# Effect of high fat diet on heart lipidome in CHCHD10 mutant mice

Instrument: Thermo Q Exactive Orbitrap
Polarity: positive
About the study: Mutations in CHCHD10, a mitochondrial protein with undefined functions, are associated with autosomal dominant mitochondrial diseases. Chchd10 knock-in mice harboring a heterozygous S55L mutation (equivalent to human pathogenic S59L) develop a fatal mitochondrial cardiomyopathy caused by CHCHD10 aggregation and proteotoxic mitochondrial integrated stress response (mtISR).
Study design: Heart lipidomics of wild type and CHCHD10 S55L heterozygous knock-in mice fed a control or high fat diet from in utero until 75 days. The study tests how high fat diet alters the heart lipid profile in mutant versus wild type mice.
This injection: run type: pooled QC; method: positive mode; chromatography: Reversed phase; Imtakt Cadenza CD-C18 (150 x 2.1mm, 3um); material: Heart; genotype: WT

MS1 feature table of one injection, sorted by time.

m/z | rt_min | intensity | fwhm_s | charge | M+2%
558.5082 | 20.28 | 3.2e6 | 9 | 1 | 7
700.5624 | 20.28 | 1.9e6 | 11 | - | -
738.6228 | 20.28 | 1.4e6 | 9 | 1 | -
614.5533 | 20.28 | 1.4e6 | 10 | 1 | -
361.2729 | 20.28 | 1.2e6 | 9 | - | -
1108.7703 | 20.28 | 1.1e6 | 9 | 1 | -
490.4249 | 20.28 | 7.0e5 | 18 | - | -
681.4838 | 20.30 | 4.3e6 | 12 | 1 | 16
285.2416 | 20.30 | 1.9e6 | 8 | - | -
665.5103 | 20.32 | 7.8e6 | 11 | 1 | 10
643.5283 | 20.32 | 6.5e6 | 11 | 1 | 12
794.6414 | 20.32 | 4.3e6 | 14 | - | -
567.4970 | 20.32 | 1.4e6 | 8 | 1 | -
625.5183 | 20.32 | 1.4e6 | 12 | 1 | -
829.6791 | 20.32 | 1.3e6 | 10 | 1 | -
1006.8115 | 20.32 | 1.1e6 | 9 | 1 | -
387.2886 | 20.32 | 9.6e5 | 12 | - | -
314.2764 | 20.32 | 8.9e5 | 12 | - | -
576.5704 | 20.32 | 6.6e5 | 9 | - | -
662.9471 | 20.32 | 4.9e5 | 30 | - | -
549.4867 | 20.34 | 8.5e6 | 9 | 1 | -
589.4790 | 20.34 | 4.3e6 | 9 | 1 | -
825.6851 | 20.34 | 4.1e6 | 10 | 1 | 21
691.5255 | 20.34 | 3.2e6 | 19 | 1 | -
605.4534 | 20.34 | 2.0e6 | 9 | 1 | -
372.3183 | 20.34 | 1.6e6 | 196 | - | -
870.6198 | 20.34 | 8.7e5 | 16 | 1 | -
737.0560 | 20.34 | 5.3e5 | 17 | - | -
392.2869 | 20.34 | 5.2e5 | 12 | - | -
1171.7531 | 20.36 | 6.3e6 | 9 | 1 | 29
736.5864 | 20.36 | 4.6e6 | 12 | 1 | 13
669.5435 | 20.36 | 3.2e6 | 16 | 1 | 7
697.3637 | 20.36 | 2.4e6 | 9 | 1 | -
852.5850 | 20.36 | 1.0e6 | 14 | 1 | -
563.5502 | 20.36 | 9.6e5 | 13 | - | -
651.5343 | 20.36 | 6.1e5 | 11 | - | -
311.2573 | 20.38 | 4.3e6 | 12 | 1 | -
707.5004 | 20.38 | 1.7e6 | 18 | - | -
757.5913 | 20.38 | 1.1e6 | 11 | - | -
922.2888 | 20.38 | 5.8e5 | 10 | - | -
836.5444 | 20.38 | 5.2e5 | 23 | - | -
1188.7547 | 20.38 | 4.8e5 | 7 | - | -
808.6639 | 20.40 | 6.8e5 | 10 | - | -
916.6771 | 20.42 | 7.3e6 | 10 | 1 | 21
854.6603 | 20.42 | 1.6e6 | 13 | 1 | -
385.2729 | 20.42 | 6.5e5 | 6 | - | -
769.5879 | 20.42 | 4.5e5 | 31 | - | -
876.6824 | 20.44 | 2.1e6 | 11 | 1 | -
627.5334 | 20.44 | 1.6e6 | 10 | 1 | -
842.5433 | 20.44 | 1.4e6 | 10 | 1 | -
905.7099 | 20.44 | 8.7e5 | 8 | - | -
771.6062 | 20.44 | 8.4e5 | 10 | - | -
664.5730 | 20.44 | 7.2e5 | 6 | - | -
570.5265 | 20.44 | 7.2e5 | 10 | - | -
782.6495 | 20.44 | 7.0e5 | 8 | - | -
526.2924 | 20.44 | 5.9e5 | 10 | - | -
703.5744 | 20.44 | 4.4e5 | 7 | - | -
802.5720 | 20.46 | 5.4e6 | 11 | 1 | -
742.5735 | 20.46 | 1.1e6 | 11 | 1 | -
698.5693 | 20.46 | 7.6e5 | 10 | - | -
571.5311 | 20.46 | 4.9e5 | 5 | - | -
821.6490 | 20.48 | 5.6e6 | 11 | 1 | -
755.5772 | 20.48 | 1.9e6 | 9 | - | -
818.5430 | 20.48 | 8.1e5 | 6 | - | -
848.5532 | 20.48 | 6.8e5 | 7 | - | -
338.3411 | 20.48 | 5.1e5 | 16 | - | -
722.5924 | 20.48 | 4.4e5 | 12 | - | -
890.6616 | 20.50 | 7.5e6 | 10 | 1 | -
610.5850 | 20.50 | 2.4e6 | 10 | 1 | 20
770.6020 | 20.50 | 1.6e6 | 11 | - | -
733.5146 | 20.50 | 5.4e5 | 13 | - | -
846.6341 | 20.50 | 5.3e5 | 6 | - | -
1181.0374 | 20.52 | 6.2e6 | 9 | 1 | 37
604.5057 | 20.52 | 4.2e6 | 9 | 1 | 13
1132.0923 | 20.52 | 3.6e6 | 6 | 1 | 44
667.6699 | 20.52 | 3.5e6 | 10 | 1 | 13
653.6533 | 20.52 | 3.4e6 | 10 | 1 | -
672.5556 | 20.52 | 1.1e6 | 8 | 1 | -
753.6351 | 20.52 | 7.9e5 | 10 | - | -
652.5856 | 20.52 | 7.0e5 | 10 | 1 | -
751.5609 | 20.52 | 6.5e5 | 13 | - | -
752.6361 | 20.52 | 6.3e5 | 10 | - | -
738.5799 | 20.52 | 5.0e5 | 6 | - | -
677.5531 | 20.52 | 5.0e5 | 6 | - | -
1154.0741 | 20.54 | 6.8e6 | 8 | 1 | 30
593.5134 | 20.54 | 4.1e6 | 10 | 1 | -
530.5292 | 20.54 | 2.1e6 | 9 | 1 | -
624.6028 | 20.54 | 1.3e6 | 10 | - | -
264.2680 | 20.54 | 1.0e6 | 8 | - | -
639.6361 | 20.54 | 8.9e5 | 9 | 1 | -
776.5922 | 20.54 | 8.3e5 | 5 | 1 | -
699.5736 | 20.54 | 5.5e5 | 5 | - | -
832.6571 | 20.54 | 5.0e5 | 8 | - | -
715.5865 | 20.56 | 6.9e5 | 19 | - | -
844.5806 | 20.56 | 5.2e5 | 5 | - | -
797.6212 | 20.56 | 4.9e5 | 12 | - | -
709.4982 | 20.56 | 4.5e5 | 9 | - | -
822.5991 | 20.58 | 6.3e6 | 10 | 1 | -
550.6274 | 20.58 | 3.9e6 | 10 | 1 | 6
678.6017 | 20.58 | 2.5e6 | 8 | 1 | 17
531.4069 | 20.58 | 2.3e6 | 49 | 1 | -
664.5867 | 20.58 | 1.9e6 | 10 | 1 | -
994.7127 | 20.58 | 1.1e6 | 8 | 1 | -
263.2363 | 20.58 | 8.3e5 | 9 | - | -
650.5341 | 20.58 | 7.3e5 | 12 | - | -
692.6167 | 20.58 | 6.9e5 | 8 | 1 | -
676.5488 | 20.58 | 4.9e5 | 9 | - | -
652.6696 | 20.61 | 1.5e6 | 8 | - | -
962.7842 | 20.61 | 1.2e6 | 8 | 1 | -
1121.9940 | 20.61 | 4.8e5 | 14 | - | -
712.5860 | 20.63 | 7.5e6 | 16 | 1 | 21
826.6638 | 20.63 | 5.5e6 | 14 | 1 | -
1180.0894 | 20.63 | 2.8e6 | 7 | 1 | 42
828.5864 | 20.63 | 2.4e6 | 15 | 1 | -
972.7337 | 20.63 | 2.2e6 | 9 | 1 | 25
600.5697 | 20.63 | 1.6e6 | 9 | 1 | -
792.5884 | 20.63 | 1.2e6 | 10 | - | -
1158.1080 | 20.63 | 1.1e6 | 6 | 1 | -
808.6564 | 20.63 | 1.1e6 | 17 | - | -
598.5759 | 20.63 | 8.1e5 | 8 | - | -
809.6149 | 20.63 | 7.5e5 | 10 | - | -
650.6174 | 20.63 | 7.4e5 | 8 | 1 | -
740.5908 | 20.63 | 5.4e5 | 6 | - | -
744.6245 | 20.65 | 4.0e6 | 11 | 1 | 12
630.5212 | 20.65 | 3.6e6 | 8 | 1 | 16
636.5989 | 20.65 | 2.7e6 | 13 | - | -
693.6850 | 20.65 | 2.2e6 | 9 | 1 | -
679.6701 | 20.65 | 2.2e6 | 8 | 1 | -
618.5807 | 20.65 | 1.8e6 | 10 | 1 | -
717.5417 | 20.65 | 1.6e6 | 13 | - | -
770.6420 | 20.65 | 1.6e6 | 22 | - | -
828.6877 | 20.65 | 1.2e6 | 14 | 1 | -
556.5441 | 20.65 | 1.0e6 | 10 | - | -
832.5817 | 20.65 | 5.3e5 | 10 | - | -
798.5993 | 20.67 | 5.5e6 | 9 | 1 | -
691.5253 | 20.67 | 4.9e6 | 9 | 1 | -
624.2349 | 20.67 | 4.0e6 | 8 | 1 | 42
665.5105 | 20.67 | 3.0e6 | 8 | 1 | -
968.6981 | 20.67 | 2.2e6 | 8 | 1 | -
707.5002 | 20.67 | 1.9e6 | 8 | 1 | -
1185.1263 | 20.67 | 1.5e6 | 5 | - | -
1184.1228 | 20.67 | 1.1e6 | 5 | - | -
689.5793 | 20.67 | 8.5e5 | 10 | - | -
820.5812 | 20.67 | 6.9e5 | 19 | 1 | -
946.7166 | 20.69 | 6.0e6 | 9 | 1 | 19
839.6309 | 20.69 | 5.6e6 | 10 | - | -
854.6016 | 20.69 | 2.2e6 | 9 | 1 | -
681.4830 | 20.69 | 1.6e6 | 8 | - | -
645.6003 | 20.69 | 7.2e5 | 12 | - | -
920.6376 | 20.69 | 7.2e5 | 11 | - | -
715.6731 | 20.69 | 6.5e5 | 8 | - | -
800.6514 | 20.71 | 7.2e6 | 9 | 1 | 11
892.6767 | 20.71 | 7.1e6 | 10 | 1 | 17
669.5432 | 20.71 | 1.5e6 | 9 | 1 | -
726.5391 | 20.71 | 8.2e5 | 5 | - | -
874.6988 | 20.71 | 7.2e5 | 8 | - | -
627.5884 | 20.71 | 4.3e5 | 5 | - | -
851.6365 | 20.73 | 6.7e6 | 10 | 1 | 23
802.5713 | 20.73 | 4.0e6 | 10 | - | -
747.6067 | 20.73 | 1.5e6 | 9 | - | -
644.5960 | 20.73 | 1.1e6 | 12 | - | -
776.5920 | 20.73 | 9.3e5 | 7 | - | -
829.6927 | 20.76 | 1.0e6 | 9 | - | -
1022.7477 | 20.76 | 1.0e6 | 8 | 1 | -
744.2050 | 20.76 | 7.3e5 | 5 | - | -
1191.7781 | 20.78 | 4.2e6 | 21 | - | -
775.6676 | 20.78 | 3.1e6 | 12 | 1 | -
876.6822 | 20.78 | 1.6e6 | 10 | 1 | -
738.5995 | 20.78 | 1.3e6 | 13 | 1 | -
866.6605 | 20.80 | 8.3e6 | 11 | 1 | -
819.6927 | 20.80 | 3.7e6 | 11 | 1 | -
872.6351 | 20.80 | 2.4e6 | 11 | 1 | -
752.5930 | 20.80 | 1.1e6 | 8 | - | -
642.5446 | 20.82 | 4.6e6 | 11 | 1 | -
645.5428 | 20.82 | 2.7e6 | 11 | 1 | -
625.5175 | 20.82 | 1.4e6 | 5 | - | -
839.6963 | 20.84 | 4.1e6 | 11 | 1 | 19
604.5768 | 20.84 | 3.5e6 | 11 | - | -
1192.7831 | 20.84 | 2.9e6 | 23 | 1 | -
345.3263 | 20.84 | 8.0e5 | 5 | - | -
346.3325 | 20.86 | 6.7e6 | 8 | 1 | -
299.2574 | 20.86 | 4.9e6 | 9 | 1 | -
846.6198 | 20.86 | 4.8e6 | 13 | 1 | 42
732.5847 | 20.86 | 4.5e6 | 19 | - | -
385.2727 | 20.86 | 3.6e6 | 11 | 1 | -
588.5572 | 20.86 | 3.0e6 | 9 | 1 | -
706.5737 | 20.86 | 1.9e6 | 8 | - | -
668.5610 | 20.86 | 1.7e6 | 11 | - | -
569.5394 | 20.86 | 1.6e6 | 7 | - | -
810.1497 | 20.86 | 1.6e6 | 8 | - | -
648.5540 | 20.86 | 1.1e6 | 7 | - | -
868.6764 | 20.88 | 7.7e6 | 13 | 1 | 17
896.6353 | 20.88 | 1.4e6 | 12 | 1 | -
669.5653 | 20.88 | 1.4e6 | 7 | - | -
598.5400 | 20.88 | 7.5e5 | 12 | - | -
918.7582 | 20.91 | 7.7e5 | 6 | - | -
733.5923 | 20.93 | 2.2e6 | 10 | 1 | -
1182.7907 | 20.93 | 7.8e5 | 13 | 1 | -
1165.7636 | 20.93 | 6.7e5 | 13 | - | -
732.6251 | 20.96 | 2.0e6 | 20 | 1 | 22
